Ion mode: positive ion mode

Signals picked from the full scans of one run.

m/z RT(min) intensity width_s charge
640.638 15.11 1.1e1 4 -
492.473 15.11 9.1e0 4 -
356.822 15.11 8.0e0 3 -
508.285 15.12 3.1e1 9 -
536.520 15.12 2.7e1 4 -
582.237 15.12 1.6e1 4 -
304.974 15.12 1.3e1 4 -
185.999 15.12 1.3e1 6 -
644.610 15.12 1.0e1 5 -
113.968 15.13 1.8e1 13 -
588.551 15.13 1.7e1 5 -
467.284 15.14 3.4e1 7 -
101.012 15.14 3.3e1 44 -
485.295 15.14 3.2e1 3 -
548.526 15.14 2.6e1 6 -
522.504 15.14 2.5e1 4 -
113.518 15.14 1.7e1 7 -
506.470 15.14 1.7e1 4 -
624.644 15.14 1.4e1 3 -
532.492 15.14 1.4e1 4 -
660.630 15.14 1.3e1 2 -
563.537 15.14 1.2e1 4 -
147.955 15.14 9.1e0 5 -
165.995 15.15 4.8e1 32 -
592.592 15.15 2.2e1 7 -
596.620 15.15 1.8e1 5 -
147.948 15.15 1.7e1 3 -
224.995 15.15 1.4e1 6 -
186.984 15.15 5.3e1 37 -
138.979 15.15 3.0e1 12 -
449.274 15.15 2.2e1 9 -
574.548 15.15 1.8e1 5 -
102.509 15.15 1.5e1 5 -
686.676 15.15 1.2e1 4 -
110.020 15.16 2.4e1 21 -
682.163 15.16 1.6e1 5 -
565.557 15.16 1.6e1 4 -
124.960 15.16 1.2e1 4 -
125.969 15.16 1.2e1 3 -
577.569 15.16 1.1e1 4 -
369.296 15.16 1.1e1 4 -
658.652 15.16 1.0e1 7 -
513.523 15.16 9.1e0 2 -
664.687 15.17 2.0e1 3 -
111.281 15.17 1.2e1 8 -
111.921 15.17 8.1e0 6 -
102.131 15.18 1.3e1 5 -
142.995 15.19 3.3e1 6 -
183.962 15.19 1.3e1 3 -
468.279 15.19 1.0e1 5 -
136.027 15.19 1.0e1 11 -
928.244 15.19 9.1e0 3 -
541.210 15.20 5.2e1 5 -
241.890 15.20 2.3e1 7 -
532.485 15.20 1.4e1 3 -
609.615 15.20 1.1e1 5 -
578.590 15.20 2.3e1 3 -
632.600 15.20 1.8e1 6 -
646.638 15.20 1.5e1 6 -
700.688 15.20 1.2e1 6 -
677.688 15.20 1.0e1 5 -
186.988 15.21 5.0e1 4 -
566.563 15.21 2.7e1 4 -
564.555 15.21 2.6e1 9 -
508.492 15.21 2.6e1 7 -
526.536 15.21 2.4e1 6 -
618.598 15.21 2.2e1 6 -
100.960 15.21 2.1e1 9 -
580.222 15.21 2.0e1 8 -
258.905 15.21 1.0e1 6 -
145.963 15.22 4.3e1 15 -
538.531 15.22 2.8e1 4 -
636.638 15.22 2.6e1 4 -
549.522 15.22 1.6e1 6 -
561.527 15.22 1.4e1 4 -
256.921 15.23 2.7e1 14 -
156.992 15.23 1.9e1 7 -
103.957 15.23 1.5e1 3 -
662.651 15.23 1.4e1 6 -
287.911 15.23 7.1e0 6 -
550.535 15.24 3.5e1 8 -
492.462 15.24 1.3e1 5 -
540.556 15.25 2.3e1 5 -
245.886 15.26 5.0e1 22 -
465.265 15.26 1.9e1 3 -
539.212 15.26 1.8e1 5 -
494.830 15.26 1.7e1 7 -
558.502 15.26 1.3e1 6 -
453.792 15.26 2.8e1 10 -
592.584 15.26 2.5e1 4 -
494.478 15.26 1.6e1 4 -
715.204 15.26 1.4e1 4 -
485.292 15.27 2.8e1 6 -
512.525 15.27 2.3e1 8 -
498.505 15.27 1.9e1 4 -
113.522 15.27 1.5e1 4 -
535.505 15.27 1.1e1 3 -
559.135 15.28 3.8e1 4 -
371.107 15.28 3.1e1 3 -
542.223 15.28 1.6e1 6 -
111.283 15.28 1.0e1 6 -
101.073 15.29 4.9e1 27 -
582.230 15.29 3.4e1 4 -
546.514 15.29 1.8e1 5 -
183.971 15.29 1.6e1 6 -
641.131 15.29 1.5e1 3 -
247.877 15.29 9.1e0 3 -
622.633 15.30 2.2e1 7 -
563.527 15.30 1.3e1 5 -
308.297 15.30 1.1e1 5 -
529.257 15.30 1.0e1 4 -
630.611 15.31 2.1e1 4 -
102.128 15.31 1.9e1 3 -
553.556 15.31 1.9e1 5 -
224.998 15.31 1.6e1 4 -
178.991 15.31 1.2e1 7 -
587.538 15.31 1.1e1 4 -
559.146 15.31 3.3e1 5 -
576.560 15.31 2.7e1 9 -
471.287 15.31 1.4e1 4 -
590.570 15.32 3.0e1 3 -
244.891 15.32 2.0e1 10 -
533.483 15.32 9.1e0 5 -
146.986 15.33 2.9e1 8 -
256.917 15.33 2.3e1 4 -
632.609 15.33 2.2e1 4 -
672.653 15.33 1.0e1 5 -
580.596 15.34 2.5e1 3 -
582.592 15.34 1.8e1 4 -
550.549 15.35 3.2e1 5 -
286.914 15.35 2.9e1 11 -
534.512 15.35 2.3e1 8 -
565.532 15.35 1.4e1 4 -
690.697 15.35 1.4e1 4 -
154.973 15.35 1.1e1 14 -
536.522 15.36 2.8e1 4 -
100.963 15.36 2.1e1 6 -
436.373 15.36 9.1e0 5 -
110.019 15.37 2.9e1 5 -
927.249 15.37 1.7e1 6 -
156.996 15.37 1.6e1 6 -
579.587 15.37 1.4e1 5 -
101.510 15.37 4.3e1 41 -
167.991 15.37 1.9e1 6 -
494.821 15.37 1.7e1 9 -
581.587 15.37 1.6e1 5 -
457.357 15.37 8.6e0 4 -
145.959 15.38 4.2e1 7 -
634.639 15.38 2.2e1 6 -
664.674 15.38 1.9e1 5 -
113.516 15.38 1.3e1 4 -
110.966 15.38 1.1e1 5 -
554.561 15.39 3.1e1 5 -
537.531 15.39 1.9e1 6 -
525.530 15.39 1.4e1 7 -
124.964 15.39 1.2e1 3 -
215.135 15.39 6.1e0 4 -
317.287 15.40 2.7e1 6 -
284.919 15.41 4.5e1 5 -
562.538 15.41 3.6e1 10 -
522.508 15.41 3.1e1 12 -
574.537 15.41 2.1e1 4 -
509.503 15.41 1.4e1 7 -
633.577 15.41 1.1e1 4 -
657.604 15.41 1.0e1 4 -
618.587 15.42 2.4e1 6 -
549.527 15.42 1.5e1 4 -
144.985 15.42 5.3e1 19 -
338.350 15.42 3.9e1 5 -
550.539 15.42 3.2e1 5 -
496.499 15.42 2.2e1 5 -
660.654 15.42 2.0e1 4 -
565.560 15.42 1.9e1 6 -
586.537 15.42 1.9e1 8 -
572.521 15.42 1.9e1 4 -
551.552 15.42 1.7e1 10 -
637.317 15.42 1.4e1 3 -
509.296 15.42 7.1e0 6 -
115.970 15.43 4.3e1 11 -
524.531 15.43 3.0e1 6 -
592.586 15.43 2.7e1 7 -
508.283 15.43 2.2e1 10 -
619.601 15.43 1.3e1 7 -
113.516 15.43 1.0e1 4 -
160.982 15.43 7.1e0 6 -
590.580 15.44 2.8e1 9 -
632.608 15.44 2.7e1 6 -
636.658 15.44 2.2e1 6 -
560.526 15.44 1.8e1 8 -
662.658 15.44 1.7e1 7 -
628.591 15.44 1.2e1 4 -
534.513 15.45 2.6e1 4 -
588.557 15.45 2.3e1 11 -
656.598 15.45 1.4e1 10 -
453.793 15.46 2.3e1 8 -
256.917 15.46 1.8e1 4 -
156.995 15.46 1.3e1 3 -
391.281 15.46 8.1e0 4 -
510.517 15.47 3.0e1 5 -
603.564 15.47 2.2e1 3 -
102.129 15.47 1.8e1 14 -
470.480 15.47 1.3e1 9 -
647.626 15.47 1.2e1 5 -
136.025 15.47 9.1e0 6 -
562.532 15.47 3.4e1 3 -
614.570 15.47 2.0e1 9 -
241.891 15.47 1.8e1 5 -
182.196 15.47 1.5e1 5 -
631.575 15.47 1.1e1 4 -
594.600 15.48 2.8e1 4 -
138.978 15.48 2.5e1 3 -
453.787 15.48 2.4e1 6 -
537.529 15.48 2.1e1 4 -
498.515 15.48 1.9e1 3 -
224.994 15.48 1.4e1 4 -
105.955 15.48 7.1e0 7 -
284.916 15.49 3.6e1 4 -
634.633 15.49 2.5e1 6 -
496.485 15.49 1.9e1 3 -
564.551 15.50 3.6e1 8 -
610.625 15.50 2.7e1 3 -
591.587 15.50 1.5e1 3 -
544.499 15.50 9.1e0 3 -
131.537 15.50 7.1e0 2 -
552.563 15.51 3.0e1 4 -
568.587 15.51 2.7e1 6 -
520.505 15.51 2.3e1 7 -
617.580 15.51 1.7e1 6 -
509.504 15.51 1.3e1 3 -
145.960 15.52 3.3e1 8 -
618.597 15.52 2.7e1 4 -
110.021 15.52 1.7e1 12 -
113.523 15.52 1.3e1 5 -
627.569 15.52 1.0e1 6 -
553.559 15.53 2.1e1 6 -
607.615 15.53 1.9e1 5 -
644.615 15.53 1.8e1 4 -
672.654 15.53 1.8e1 4 -
533.499 15.53 1.2e1 6 -
518.465 15.53 9.1e0 3 -
550.536 15.53 3.8e1 9 -
541.209 15.53 2.4e1 3 -
584.606 15.53 1.5e1 6 -
241.897 15.53 1.4e1 6 -
365.102 15.53 8.1e0 6 -
526.555 15.54 2.6e1 3 -
101.014 15.54 2.0e1 4 -
532.487 15.54 1.8e1 5 -
648.647 15.55 3.5e1 4 -
540.562 15.55 2.9e1 5 -
185.994 15.55 1.2e1 6 -
578.569 15.56 3.6e1 8 -
621.618 15.56 2.0e1 5 -
630.591 15.56 1.7e1 8 -
469.458 15.56 1.1e1 4 -
138.982 15.57 2.1e1 15 -
522.514 15.57 2.1e1 4 -
114.018 15.57 1.8e1 10 -
665.678 15.57 1.3e1 4 -
187.989 15.57 8.1e0 6 -
585.636 15.57 6.1e0 5 -
510.507 15.58 3.3e1 4 -
102.133 15.58 1.7e1 8 -
509.487 15.58 1.3e1 5 -
504.473 15.58 1.0e1 3 -
594.594 15.58 3.0e1 4 -
117.966 15.58 1.5e1 6 -
600.423 15.58 1.4e1 4 -
102.504 15.58 9.1e0 6 -
225.004 15.58 6.8e0 4 -
508.501 15.59 2.1e1 3 -
633.611 15.59 1.6e1 7 -
245.885 15.60 3.8e1 10 -
580.589 15.60 3.8e1 16 -
540.554 15.60 3.3e1 18 -
579.572 15.60 2.1e1 6 -
498.506 15.60 1.9e1 7 -
676.676 15.60 1.7e1 3 -
635.650 15.60 1.6e1 3 -
656.623 15.60 1.4e1 6 -
471.246 15.60 1.3e1 4 -
170.100 15.60 7.1e0 6 -
592.584 15.61 3.4e1 3 -
638.671 15.61 2.4e1 9 -
241.883 15.61 1.3e1 5 -
101.968 15.61 1.0e1 7 -
634.632 15.62 3.1e1 4 -
142.994 15.62 2.5e1 12 -
553.545 15.62 2.3e1 4 -
551.530 15.62 1.9e1 5 -
521.495 15.62 1.2e1 5 -
468.469 15.62 1.2e1 6 -
112.088 15.62 1.2e1 6 -
471.378 15.62 7.1e0 4 -
554.569 15.63 3.3e1 7 -
548.516 15.63 3.0e1 3 -
646.633 15.63 2.9e1 17 -
717.680 15.63 6.1e0 3 -
496.495 15.64 2.3e1 5 -
341.913 15.64 7.1e0 5 -
115.969 15.64 2.9e1 14 -
660.651 15.64 2.7e1 7 -
498.515 15.64 1.5e1 5 -
523.505 15.64 1.3e1 3 -
149.031 15.64 1.0e1 4 -
507.272 15.65 4.5e1 7 -
602.570 15.65 2.8e1 5 -
660.639 15.65 2.4e1 8 -
595.597 15.65 1.8e1 5 -
586.517 15.65 1.4e1 4 1
178.994 15.65 7.7e0 5 -
594.608 15.66 3.7e1 15 -
539.543 15.66 2.1e1 5 -
556.589 15.66 1.8e1 7 -
102.509 15.66 1.2e1 4 -
626.665 15.66 1.0e1 6 -
339.351 15.67 4.8e1 9 -
565.557 15.67 2.4e1 5 -
506.477 15.67 1.9e1 3 -
537.522 15.67 1.8e1 4 -
710.678 15.67 1.2e1 4 -
579.568 15.68 2.8e1 3 -
114.016 15.68 1.8e1 3 -
617.574 15.68 1.6e1 4 -
514.531 15.68 1.2e1 7 -
673.647 15.68 1.1e1 5 -
590.567 15.69 4.1e1 19 -
534.512 15.69 2.4e1 8 -
577.555 15.69 2.0e1 5 -
518.481 15.69 1.5e1 3 -
688.697 15.69 1.4e1 4 -
705.668 15.69 9.1e0 3 -
512.525 15.69 2.1e1 4 -
715.208 15.69 2.0e1 9 -
546.519 15.69 2.0e1 4 -
553.563 15.69 1.9e1 3 -
313.907 15.69 1.2e1 6 -
493.454 15.69 1.1e1 2 -
644.617 15.70 3.0e1 4 -
609.632 15.70 1.7e1 6 -
105.959 15.70 9.1e0 10 -
622.628 15.71 3.4e1 8 -
453.787 15.71 1.9e1 5 -
552.562 15.73 4.2e1 13 -
588.554 15.73 2.6e1 5 -
610.633 15.73 2.5e1 8 -
166.000 15.73 2.2e1 5 -
634.627 15.74 3.4e1 4 -
365.275 15.74 2.7e1 4 -
786.539 15.74 2.7e1 6 -
842.517 15.74 2.6e1 2 -
605.593 15.74 2.5e1 5 -
508.478 15.74 2.4e1 4 -
551.549 15.74 2.2e1 5 -
630.621 15.74 2.1e1 6 -
631.598 15.74 1.5e1 4 -
494.808 15.74 1.3e1 6 -
558.519 15.74 1.2e1 4 -
580.583 15.75 3.9e1 7 -
496.480 15.75 2.0e1 5 -
702.677 15.75 1.8e1 4 -
182.192 15.75 1.5e1 8 -
506.472 15.75 1.5e1 5 -
672.634 15.75 1.4e1 2 -
470.482 15.75 1.2e1 4 -
454.447 15.75 1.0e1 4 -
606.599 15.75 4.4e1 3 -
550.532 15.75 4.1e1 6 -
554.574 15.75 3.7e1 11 -
632.618 15.75 3.3e1 4 -
482.475 15.75 1.9e1 7 -
633.609 15.75 1.7e1 8 -
535.514 15.75 1.4e1 3 -
536.529 15.76 3.5e1 8 -
284.915 15.76 3.3e1 13 -
604.592 15.76 3.1e1 4 -
664.669 15.76 2.9e1 3 -
103.960 15.76 2.2e1 32 -
313.283 15.76 2.1e1 5 -
137.969 15.76 1.4e1 9 -
494.819 15.76 1.2e1 4 -
571.493 15.76 1.1e1 4 -
413.275 15.77 2.1e1 4 -
558.505 15.77 1.7e1 5 -
526.536 15.78 3.3e1 8 -
356.193 15.78 2.5e1 5 -
592.586 15.79 4.7e1 6 -
568.588 15.79 3.8e1 12 -
507.276 15.79 2.3e1 9 -
674.656 15.79 2.3e1 14 -
337.280 15.79 1.4e1 5 -
521.493 15.79 1.1e1 5 -
553.557 15.80 2.4e1 4 -
407.341 15.80 2.3e1 3 -
587.521 15.80 1.4e1 4 -
650.657 15.80 3.0e1 8 -
579.558 15.80 2.7e1 7 -
660.648 15.80 2.4e1 4 -
620.610 15.81 3.6e1 14 -
545.491 15.81 1.4e1 3 -
